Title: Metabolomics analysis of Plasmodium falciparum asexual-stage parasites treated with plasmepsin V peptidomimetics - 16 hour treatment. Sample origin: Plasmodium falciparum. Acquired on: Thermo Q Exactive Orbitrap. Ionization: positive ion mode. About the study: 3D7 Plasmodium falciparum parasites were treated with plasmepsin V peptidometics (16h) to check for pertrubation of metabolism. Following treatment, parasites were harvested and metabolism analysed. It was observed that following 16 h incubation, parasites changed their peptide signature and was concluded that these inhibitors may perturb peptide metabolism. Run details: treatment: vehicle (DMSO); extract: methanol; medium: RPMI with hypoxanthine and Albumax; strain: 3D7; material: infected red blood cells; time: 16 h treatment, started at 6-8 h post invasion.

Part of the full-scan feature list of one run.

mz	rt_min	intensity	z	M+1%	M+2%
182.154	8.82	3.6e4	-	-	-
128.936	8.82	3.4e4	-	-	-
780.800	8.83	6.3e4	-	-	-
340.339	8.83	5.9e4	-	-	-
1147.731	8.85	7.0e4	-	-	-
636.791	8.85	5.8e4	-	-	-
190.107	8.85	4.5e4	-	-	-
173.128	8.85	3.7e4	-	-	-
665.818	8.85	3.4e4	-	-	-
790.319	8.87	4.2e4	-	-	-
497.337	8.87	4.0e4	-	-	-
1116.731	8.88	5.4e4	-	-	-
362.142	8.88	5.1e4	-	-	-
447.848	8.88	4.0e4	-	-	-
1167.734	8.88	3.9e4	-	-	-
782.565	8.88	3.5e4	-	-	-
957.783	8.90	9.2e4	-	-	-
1273.699	8.90	5.3e4	-	-	-
250.161	8.90	4.2e4	-	-	-
148.039	8.90	4.2e4	-	-	-
296.051	8.90	3.9e4	-	-	-
1105.737	8.91	8.0e4	-	-	-
1053.760	8.91	4.1e4	-	-	-
1179.730	8.91	3.7e4	-	-	-
172.116	8.91	3.7e4	-	-	-
959.757	8.91	3.5e4	-	-	-
361.139	8.93	1.8e5	-	-	-
435.854	8.93	4.7e4	-	-	-
917.764	8.93	4.3e4	-	-	-
132.065	8.95	1.2e5	-	-	-
100.112	8.95	1.1e5	-	-	-
1083.755	8.95	5.8e4	-	-	-
770.310	8.95	3.7e4	-	-	-
208.083	8.95	3.5e4	-	-	-
223.096	8.96	1.7e5	-	-	-
1010.766	8.96	1.4e5	-	-	-
383.120	8.96	7.7e4	-	-	-
495.882	8.96	6.7e4	-	-	-
185.042	8.96	6.1e4	-	-	-
199.169	8.96	6.0e4	-	-	-
1032.746	8.96	5.2e4	-	-	-
340.203	8.96	5.1e4	-	-	-
706.339	8.96	4.5e4	-	-	-
969.775	8.96	4.3e4	-	-	-
928.753	8.96	4.1e4	-	-	-
363.243	8.96	4.0e4	-	-	-
128.971	8.96	3.4e4	-	-	-
705.837	8.98	1.5e5	-	-	-
579.864	8.98	1.5e5	-	-	-
251.164	8.98	7.2e4	-	-	-
832.311	8.98	6.2e4	-	-	-
212.074	8.98	5.9e4	-	-	-
1189.718	8.98	5.4e4	-	-	-
327.007	8.98	5.2e4	-	-	-
146.117	8.98	4.7e4	-	-	-
885.293	8.98	4.6e4	-	-	-
614.181	8.98	4.6e4	-	-	-
294.206	8.98	3.6e4	-	-	-
685.828	8.99	1.1e5	-	-	-
166.975	8.99	7.4e4	-	-	-
506.872	8.99	6.0e4	-	-	-
158.154	8.99	5.6e4	-	-	-
302.564	8.99	5.6e4	-	-	-
1125.743	8.99	5.4e4	-	-	-
1231.708	8.99	5.2e4	-	-	-
717.329	8.99	4.8e4	-	-	-
622.355	8.99	4.7e4	-	-	-
412.795	8.99	4.2e4	-	-	-
958.283	8.99	3.7e4	-	-	-
265.179	8.99	3.6e4	-	-	-
817.706	8.99	3.5e4	-	-	-
114.055	8.99	3.5e4	-	-	-
831.810	9.01	1.8e5	-	-	-
414.234	9.01	8.8e4	-	-	-
559.855	9.01	7.8e4	-	-	-
664.346	9.01	4.5e4	-	-	-
1178.730	9.03	8.7e4	-	-	-
274.121	9.03	4.6e4	-	-	-
874.301	9.03	4.3e4	-	-	-
85.028	9.03	4.1e4	-	-	-
707.810	9.03	4.0e4	-	-	-
844.774	9.03	3.6e4	-	-	-
128.963	9.04	5.0e4	-	-	-
272.233	9.04	3.8e4	-	-	-
252.133	9.07	7.0e4	-	-	-
342.265	9.07	4.5e4	-	-	-
1158.720	9.07	4.4e4	-	-	-
212.116	9.07	4.2e4	-	-	-
231.185	9.07	4.1e4	-	-	-
213.177	9.07	4.1e4	-	-	-
212.033	9.09	9.6e4	-	-	-
1083.753	9.09	6.2e4	-	-	-
1074.733	9.09	5.7e4	-	-	-
235.688	9.09	5.4e4	-	-	-
302.899	9.09	4.7e4	-	-	-
927.283	9.09	4.5e4	-	-	-
317.172	9.09	4.3e4	-	-	-
665.818	9.09	4.1e4	-	-	-
269.124	9.09	4.0e4	-	-	-
146.081	9.09	3.9e4	-	-	-
1032.744	9.11	5.6e4	-	-	-
675.336	9.11	3.9e4	-	-	-
843.301	9.12	5.4e4	-	-	-
1242.699	9.12	4.4e4	-	-	-
413.790	9.14	7.0e4	-	-	-
340.191	9.14	5.5e4	-	-	-
1001.746	9.14	4.3e4	-	-	-
340.338	9.14	3.7e4	-	-	-
131.162	9.15	1.3e5	-	-	-
186.123	9.15	9.4e4	-	-	-
612.836	9.15	5.7e4	-	-	-
297.920	9.15	3.8e4	-	-	-
853.792	9.17	1.2e5	-	-	-
245.063	9.17	4.3e4	-	-	-
374.236	9.17	4.2e4	-	-	-
499.827	9.17	3.7e4	-	-	-
462.348	9.18	1.2e5	-	-	-
340.203	9.18	5.0e4	-	-	-
174.149	9.18	4.6e4	-	-	-
759.819	9.18	4.5e4	-	-	-
212.128	9.18	4.2e4	-	-	-
801.310	9.18	3.7e4	-	-	-
1063.745	9.20	6.2e4	-	-	-
592.799	9.20	5.8e4	-	-	-
539.847	9.20	4.2e4	-	-	-
599.401	9.22	7.1e4	-	-	-
298.150	9.22	5.8e4	-	-	-
160.096	9.22	4.4e4	-	-	-
720.773	9.22	4.1e4	-	-	-
727.819	9.23	9.4e4	-	-	-
1262.707	9.25	6.3e4	-	-	-
304.247	9.25	4.5e4	-	-	-
633.849	9.25	4.2e4	-	-	-
1180.702	9.25	3.6e4	-	-	-
873.800	9.26	1.2e5	-	-	-
948.766	9.26	7.6e4	-	-	-
833.781	9.26	4.3e4	-	-	-
664.348	9.26	4.1e4	-	-	-
239.126	9.26	3.9e4	-	-	-
762.597	9.26	3.6e4	-	-	-
875.775	9.26	3.5e4	-	-	-
581.836	9.28	5.8e4	-	-	-
185.042	9.28	5.2e4	-	-	-
791.790	9.28	3.7e4	-	-	-
990.753	9.30	8.0e4	-	-	-
243.160	9.30	6.2e4	-	-	-
528.855	9.30	4.8e4	-	-	-
1200.716	9.30	3.8e4	-	-	-
128.937	9.30	3.4e4	-	-	-
537.873	9.31	9.4e4	-	-	-
130.966	9.31	6.2e4	-	-	-
255.145	9.31	5.3e4	-	-	-
340.315	9.31	4.4e4	-	-	-
495.882	9.31	4.0e4	-	-	-
215.094	9.31	4.0e4	-	-	-
209.154	9.31	3.6e4	-	-	-
114.066	9.33	1.8e5	-	-	-
373.232	9.33	1.7e5	-	-	-
210.133	9.33	1.5e5	-	-	-
251.164	9.33	6.5e4	-	-	-
801.813	9.33	5.1e4	-	-	-
811.800	9.34	1.2e5	-	-	-
780.799	9.34	6.9e4	-	-	-
760.789	9.34	5.4e4	-	-	-
114.055	9.34	5.0e4	-	-	-
302.565	9.34	4.4e4	-	-	-
150.112	9.36	3.6e4	-	-	-
165.054	9.36	3.5e4	-	-	-
118.122	9.36	3.5e4	-	-	-
392.286	9.38	6.2e4	-	-	-
874.302	9.39	4.3e4	-	-	-
343.197	9.41	2.1e5	1	23	-
194.084	9.41	1.0e5	-	-	-
453.277	9.41	6.2e4	-	-	-
677.209	9.41	4.0e4	-	-	-
614.180	9.42	6.6e4	-	-	-
348.772	9.42	5.0e4	-	-	-
1011.763	9.44	4.8e4	-	-	-
1262.711	9.44	4.2e4	-	-	-
497.854	9.44	3.5e4	-	-	-
158.117	9.45	1.5e5	-	-	-
100.112	9.45	1.1e5	-	-	-
162.076	9.45	6.3e4	-	-	-
592.799	9.45	6.3e4	-	-	-
163.133	9.45	4.8e4	-	-	-
142.086	9.45	4.3e4	-	-	-
200.128	9.47	1.8e5	-	-	-
225.098	9.47	1.6e5	-	-	-
300.203	9.47	1.1e5	-	-	-
258.278	9.47	9.5e4	-	-	-
235.688	9.47	8.4e4	-	-	-
212.078	9.47	7.7e4	-	-	-
537.872	9.47	7.6e4	-	-	-
251.164	9.47	7.3e4	-	-	-
308.568	9.47	5.1e4	-	-	-
212.122	9.47	3.9e4	-	-	-
88.075	9.49	6.5e4	-	-	-
759.320	9.49	4.9e4	-	-	-
506.874	9.50	5.5e4	-	-	-
257.150	9.50	4.3e4	-	-	-
618.180	9.53	8.9e4	-	-	-
276.195	9.53	7.8e4	-	-	-
159.149	9.53	5.6e4	-	-	-
340.204	9.53	4.9e4	-	-	-
350.267	9.53	4.7e4	-	-	-
236.073	9.57	8.2e4	-	-	-
1074.735	9.57	5.4e4	-	-	-
219.097	9.58	1.3e5	-	-	-
104.070	9.60	8.8e4	-	-	-
340.326	9.60	7.2e4	-	-	-
250.188	9.60	5.9e4	-	-	-
199.169	9.60	5.4e4	-	-	-
702.979	9.60	4.6e4	-	-	-
347.123	9.63	1.0e5	-	-	-
203.102	9.63	5.0e4	-	-	-
762.885	9.64	7.3e4	-	-	-
245.185	9.64	6.9e4	-	-	-
148.039	9.64	5.5e4	-	-	-
720.893	9.66	4.0e4	-	-	-
210.050	9.68	1.3e5	-	-	-
676.206	9.68	9.3e4	-	-	-
235.688	9.68	7.1e4	-	-	-
195.122	9.69	1.1e5	-	-	-
257.099	9.69	6.8e4	-	-	-
100.112	9.71	1.2e5	-	-	-
667.913	9.71	9.1e4	-	-	-
236.072	9.71	9.0e4	-	-	-
413.789	9.71	8.1e4	-	-	-
103.054	9.71	4.4e4	-	-	-
239.146	9.72	1.4e5	-	-	-
235.080	9.72	1.1e5	-	-	-
404.184	9.74	3.2e5	-	-	-
316.014	9.74	9.7e4	-	-	-
250.042	9.75	1.8e5	-	-	-
239.005	9.75	1.1e5	-	-	-
200.097	9.75	8.7e4	-	-	-
331.755	9.77	1.4e5	-	-	-
244.111	9.79	2.8e5	-	-	-
709.902	9.79	1.3e5	-	-	-
405.187	9.79	5.9e4	-	-	-
192.138	9.80	1.8e5	-	-	-
702.979	9.80	1.4e5	-	-	-
263.167	9.82	3.0e5	-	-	-
277.104	9.82	1.8e5	-	-	-
138.054	9.82	8.4e4	-	-	-
88.075	9.82	7.1e4	-	-	-
162.022	9.82	5.4e4	-	-	-
202.144	9.82	5.2e4	-	-	-
391.283	9.83	2.8e5	-	-	-
218.110	9.83	5.3e4	-	-	-
239.145	9.85	2.4e5	-	-	-
110.035	9.85	1.9e5	-	-	-
175.001	9.85	1.7e5	-	-	-
99.091	9.85	1.7e5	-	-	-
168.088	9.85	1.6e5	-	-	-
239.010	9.85	1.6e5	-	-	-
161.096	9.85	1.5e5	-	-	-
151.096	9.85	6.3e4	-	-	-
197.078	9.86	2.0e5	-	-	-
227.677	9.86	1.9e5	-	-	-
286.974	9.89	7.4e4	-	-	-
808.939	9.89	5.9e4	-	-	-
160.024	9.91	2.9e5	-	-	-
343.305	9.91	1.5e5	-	-	-
247.166	9.91	1.5e5	-	-	-
222.112	9.91	7.5e4	-	-	-
200.128	9.93	2.7e5	-	-	-
370.114	9.94	7.4e4	-	-	-
137.069	9.96	2.6e5	-	-	-
177.127	9.96	1.9e5	-	-	-
709.903	9.96	8.2e4	-	-	-
236.150	9.96	7.9e4	-	-	-
383.137	9.97	1.6e5	-	-	-
194.084	9.97	1.4e5	-	-	-
724.959	9.97	7.9e4	-	-	-
419.107	9.99	2.1e5	-	-	-
204.112	9.99	7.8e4	-	-	-
229.181	9.99	7.1e4	-	-	-
411.015	10.03	2.2e5	-	-	-
261.134	10.03	1.5e5	-	-	-
629.224	10.03	1.4e5	-	-	-
556.997	10.03	1.2e5	-	-	-
88.075	10.05	2.1e5	-	-	-
451.007	10.05	9.4e4	-	-	-
239.203	10.07	3.8e5	-	-	-
702.978	10.07	1.7e5	-	-	-
263.094	10.07	1.5e5	-	-	-
710.271	10.07	9.5e4	-	-	-
618.996	10.07	8.2e4	-	-	-
279.159	10.08	2.4e5	-	-	-
179.106	10.08	2.3e5	-	-	-
390.129	10.08	2.1e5	-	-	-
451.034	10.10	2.7e5	-	-	-
279.098	10.10	1.2e5	-	-	-
144.107	10.10	8.8e4	-	-	-
214.099	10.11	1.6e5	-	-	-
619.232	10.11	1.1e5	-	-	-
268.191	10.13	2.0e5	-	-	-
250.119	10.13	9.0e4	-	-	-
760.265	10.14	1.5e5	-	-	-
748.271	10.14	1.3e5	-	-	-
305.051	10.16	1.6e5	-	-	-
565.130	10.16	1.5e5	-	-	-
146.980	10.16	7.8e4	-	-	-
235.080	10.17	2.4e5	-	-	-
88.075	10.19	2.6e5	-	-	-
227.676	10.19	1.9e5	-	-	-
248.149	10.19	1.8e5	-	-	-
342.168	10.19	9.9e4	-	-	-
152.031	10.19	9.1e4	-	-	-
629.727	10.19	8.6e4	-	-	-
239.160	10.20	2.8e5	-	-	-
349.766	10.20	1.9e5	-	-	-
247.092	10.23	9.9e4	-	-	-
436.145	10.26	9.9e4	-	-	-
815.697	10.30	2.2e5	-	-	-
441.252	10.30	1.2e5	-	-	-
356.279	10.31	3.5e5	-	-	-
239.044	10.31	3.0e5	-	-	-
452.189	10.31	1.5e5	-	-	-
216.058	10.33	2.6e5	-	-	-
85.028	10.34	3.5e5	-	-	-
627.131	10.36	3.7e5	-	-	-
277.062	10.36	3.0e5	-	-	-
673.189	10.36	1.6e5	-	-	-
195.102	10.37	3.4e5	-	-	-
710.273	10.37	1.4e5	-	-	-
477.332	10.39	2.8e5	-	-	-
299.137	10.43	3.9e5	-	-	-
302.113	10.43	3.9e5	-	-	-
113.107	10.46	3.1e5	-	-	-
131.117	10.46	1.9e5	-	-	-
523.166	10.48	2.5e5	-	-	-
900.296	10.49	2.3e5	-	-	-
453.844	10.51	2.4e5	-	-	-
641.214	10.54	2.0e5	-	-	-
108.372	10.56	1.6e5	-	-	-
477.336	10.57	3.8e5	-	-	-
465.274	10.57	2.5e5	-	-	-
570.568	10.62	1.4e5	-	-	-
356.184	10.65	3.4e5	-	-	-
118.070	10.65	2.7e5	-	-	-
261.144	10.65	2.7e5	-	-	-
455.100	10.65	1.6e5	-	-	-
261.059	10.66	2.6e5	-	-	-
302.114	10.66	1.1e5	-	-	-
118.102	10.68	3.3e5	-	-	-
389.033	10.68	2.6e5	-	-	-
118.073	10.68	2.5e5	-	-	-
130.050	10.69	8.8e4	-	-	-
411.015	10.71	8.5e4	-	-	-
179.106	10.72	2.6e5	-	-	-
140.068	10.72	1.8e5	-	-	-
138.055	10.72	1.6e5	-	-	-
252.143	10.72	1.5e5	-	-	-
148.060	10.74	2.1e5	-	-	-
257.147	10.76	2.0e5	-	-	-
815.695	10.76	1.5e5	-	-	-
813.680	10.76	1.2e5	-	-	-
194.084	10.76	1.2e5	-	-	-
249.154	10.76	1.1e5	-	-	-
684.781	10.76	1.1e5	-	-	-
702.978	10.76	9.5e4	-	-	-
132.091	10.77	1.7e5	-	-	-
195.121	10.77	1.7e5	-	-	-
119.083	10.79	3.1e5	-	-	-
216.058	10.79	2.7e5	-	-	-
235.165	10.79	2.7e5	-	-	-
144.982	10.79	2.3e5	-	-	-
132.094	10.79	1.3e5	-	-	-
373.232	10.79	1.2e5	-	-	-
100.112	10.79	9.3e4	-	-	-
297.144	10.79	8.6e4	-	-	-
132.061	10.79	4.7e4	-	-	-
193.143	10.79	4.5e4	-	-	-
118.100	10.80	3.4e5	-	-	-
747.270	10.80	2.1e5	1	60	-
118.054	10.80	1.4e5	-	-	-
349.766	10.80	1.2e5	-	-	-
618.180	10.80	9.8e4	-	-	-
132.088	10.80	8.8e4	-	-	-
285.241	10.80	7.2e4	-	-	-
132.082	10.80	4.9e4	-	-	-
343.189	10.82	2.3e5	-	-	-
697.538	10.82	1.4e5	-	-	-
236.072	10.82	9.8e4	-	-	-
614.179	10.82	7.9e4	-	-	-
816.700	10.82	7.5e4	-	-	-
358.269	10.82	6.6e4	-	-	-
137.046	10.83	2.2e5	-	-	-
282.030	10.83	2.0e5	-	-	-
263.196	10.83	1.5e5	-	-	-
595.976	10.83	1.3e5	-	-	-
387.993	10.83	1.3e5	-	-	-
118.105	10.83	1.1e5	-	-	-
493.958	10.83	1.0e5	-	-	-
322.022	10.83	9.7e4	-	-	-
449.994	10.83	6.8e4	-	-	-
774.930	10.83	6.2e4	-	-	-
470.402	10.83	5.5e4	-	-	-
